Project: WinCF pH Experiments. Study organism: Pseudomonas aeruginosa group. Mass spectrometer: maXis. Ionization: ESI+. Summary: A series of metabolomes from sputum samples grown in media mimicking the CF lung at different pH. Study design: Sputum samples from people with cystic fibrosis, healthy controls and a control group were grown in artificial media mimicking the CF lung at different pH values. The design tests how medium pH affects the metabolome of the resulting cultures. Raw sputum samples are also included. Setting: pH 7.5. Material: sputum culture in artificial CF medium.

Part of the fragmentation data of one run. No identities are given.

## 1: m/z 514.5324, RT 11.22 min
| m/z | rel. int. |
|---|---|
| 109.0997 | 11 |
| 278.1024 | 11 |
| 292.0395 | 12 |
| 403.3247 | 10 |
| 424.4036 | 10 |
| 511.5707 | 12 |
| 512.3812 | 19 |
| 512.5168 | 85 |
| 512.5622 | 12 |
| 514.5325 | 100 |

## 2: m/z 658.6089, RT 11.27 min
| m/z | rel. int. |
|---|---|
| 124.0866 | 21 |
| 169.1996 | 19 |
| 264.2694 | 27 |
| 264.3215 | 23 |
| 467.5694 | 19 |
| 487.4932 | 21 |
| 517.4138 | 29 |
| 529.6028 | 20 |
| 656.5428 | 23 |
| 658.6012 | 100 |

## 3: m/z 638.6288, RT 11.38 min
| m/z | rel. int. |
|---|---|
| 250.2575 | 8 |
| 252.2751 | 18 |
| 253.2758 | 9 |
| 264.2761 | 100 |
| 265.2786 | 26 |
| 268.2675 | 8 |
| 282.2863 | 31 |
| 282.3238 | 8 |
| 495.4595 | 8 |
| 602.6165 | 12 |

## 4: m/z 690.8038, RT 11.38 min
| m/z | rel. int. |
|---|---|
| 243.2222 | 22 |
| 312.2833 | 17 |
| 410.3287 | 22 |
| 466.5457 | 41 |
| 533.9553 | 18 |
| 538.5987 | 17 |
| 619.5469 | 30 |
| 620.5506 | 18 |
| 688.6392 | 69 |
| 690.8040 | 100 |

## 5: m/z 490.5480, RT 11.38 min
| m/z | rel. int. |
|---|---|
| 120.0837 | 19 |
| 124.0897 | 17 |
| 126.1040 | 15 |
| 153.0979 | 15 |
| 227.0932 | 16 |
| 270.3237 | 36 |
| 352.3762 | 16 |
| 367.8983 | 18 |
| 445.3734 | 17 |
| 490.5483 | 100 |

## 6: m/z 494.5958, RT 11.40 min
| m/z | rel. int. |
|---|---|
| 97.1079 | 8 |
| 163.1606 | 6 |
| 242.2991 | 13 |
| 254.3006 | 9 |
| 270.3322 | 7 |
| 271.3333 | 6 |
| 491.5594 | 6 |
| 491.5983 | 8 |
| 492.5768 | 30 |
| 494.5952 | 100 |

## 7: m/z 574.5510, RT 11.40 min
| m/z | rel. int. |
|---|---|
| 109.1086 | 12 |
| 133.0912 | 12 |
| 135.0152 | 13 |
| 177.1245 | 13 |
| 205.1241 | 13 |
| 248.1064 | 13 |
| 372.2473 | 13 |
| 571.5597 | 18 |
| 571.6318 | 12 |
| 574.5519 | 100 |

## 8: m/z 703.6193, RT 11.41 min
| m/z | rel. int. |
|---|---|
| 124.0918 | 8 |
| 174.1670 | 8 |
| 184.0845 | 100 |
| 185.0883 | 8 |
| 186.0909 | 15 |
| 283.2791 | 10 |
| 357.0831 | 8 |
| 466.5641 | 21 |
| 543.5150 | 8 |
| 700.4232 | 9 |

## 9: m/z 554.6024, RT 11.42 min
| m/z | rel. int. |
|---|---|
| 252.2930 | 17 |
| 254.3079 | 23 |
| 264.2928 | 100 |
| 265.2964 | 22 |
| 270.3047 | 15 |
| 278.3145 | 10 |
| 282.3037 | 25 |
| 282.3416 | 21 |
| 298.3370 | 10 |
| 554.6086 | 21 |

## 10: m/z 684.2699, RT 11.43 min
| m/z | rel. int. |
|---|---|
| 225.0612 | 34 |
| 239.1172 | 37 |
| 299.0890 | 32 |
| 355.1053 | 48 |
| 356.1034 | 30 |
| 359.0622 | 100 |
| 429.1284 | 56 |
| 430.1303 | 26 |
| 431.1280 | 23 |
| 619.5891 | 35 |

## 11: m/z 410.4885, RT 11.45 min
| m/z | rel. int. |
|---|---|
| 111.1081 | 10 |
| 158.1765 | 72 |
| 186.2052 | 13 |
| 189.0467 | 12 |
| 214.2423 | 14 |
| 219.2115 | 11 |
| 237.1408 | 10 |
| 256.2910 | 19 |
| 281.3353 | 16 |
| 410.4895 | 100 |

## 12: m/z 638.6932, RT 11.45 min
| m/z | rel. int. |
|---|---|
| 250.2807 | 7 |
| 252.2992 | 24 |
| 264.3017 | 100 |
| 265.3064 | 15 |
| 282.3152 | 24 |
| 283.3178 | 8 |
| 521.6509 | 8 |
| 602.6746 | 8 |
| 635.6785 | 9 |
| 635.8085 | 10 |
